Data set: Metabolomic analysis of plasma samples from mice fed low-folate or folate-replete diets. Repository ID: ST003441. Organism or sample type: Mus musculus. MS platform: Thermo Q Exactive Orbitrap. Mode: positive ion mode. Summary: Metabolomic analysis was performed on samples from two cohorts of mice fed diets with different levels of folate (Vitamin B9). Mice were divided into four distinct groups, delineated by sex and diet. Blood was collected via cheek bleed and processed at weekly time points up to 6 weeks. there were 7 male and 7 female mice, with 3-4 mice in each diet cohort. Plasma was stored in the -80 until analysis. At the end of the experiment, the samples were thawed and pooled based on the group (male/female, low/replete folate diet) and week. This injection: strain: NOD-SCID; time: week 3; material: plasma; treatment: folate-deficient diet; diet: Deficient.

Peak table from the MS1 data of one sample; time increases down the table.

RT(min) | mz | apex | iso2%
8.55 | 651.144 | 2.3e5 | -
8.55 | 681.904 | 1.8e5 | -
8.55 | 750.345 | 1.7e5 | -
8.55 | 781.661 | 1.5e5 | -
8.55 | 674.134 | 1.5e5 | -
8.55 | 129.066 | 1.5e5 | -
8.57 | 212.016 | 3.6e5 | -
8.57 | 853.492 | 2.6e5 | -
8.57 | 751.494 | 2.6e5 | -
8.57 | 217.107 | 1.1e5 | -
8.59 | 126.895 | 2.5e5 | -
8.59 | 385.003 | 1.9e5 | -
8.59 | 198.112 | 1.1e5 | -
8.61 | 159.051 | 3.5e5 | -
8.61 | 247.140 | 2.7e5 | -
8.61 | 318.939 | 2.3e5 | -
8.61 | 124.897 | 2.0e5 | -
8.61 | 202.069 | 1.6e5 | -
8.61 | 258.045 | 1.5e5 | -
8.61 | 710.920 | 1.2e5 | -
8.63 | 313.983 | 5.7e5 | -
8.63 | 169.036 | 3.8e5 | -
8.63 | 322.107 | 3.8e5 | -
8.63 | 391.960 | 1.6e5 | -
8.63 | 290.269 | 1.2e5 | -
8.63 | 308.091 | 1.1e5 | -
8.63 | 872.025 | 1.1e5 | -
8.63 | 751.591 | 1.1e5 | -
8.63 | 789.308 | 1.0e5 | -
8.65 | 379.052 | 2.8e5 | -
8.65 | 248.113 | 2.6e5 | -
8.65 | 398.058 | 2.1e5 | -
8.65 | 751.392 | 1.3e5 | -
8.65 | 312.987 | 1.3e5 | -
8.67 | 789.466 | 2.5e5 | -
8.67 | 458.026 | 1.9e5 | -
8.67 | 502.033 | 1.4e5 | -
8.67 | 123.055 | 1.1e5 | -
8.69 | 380.048 | 9.9e5 | -
8.69 | 712.066 | 1.7e5 | -
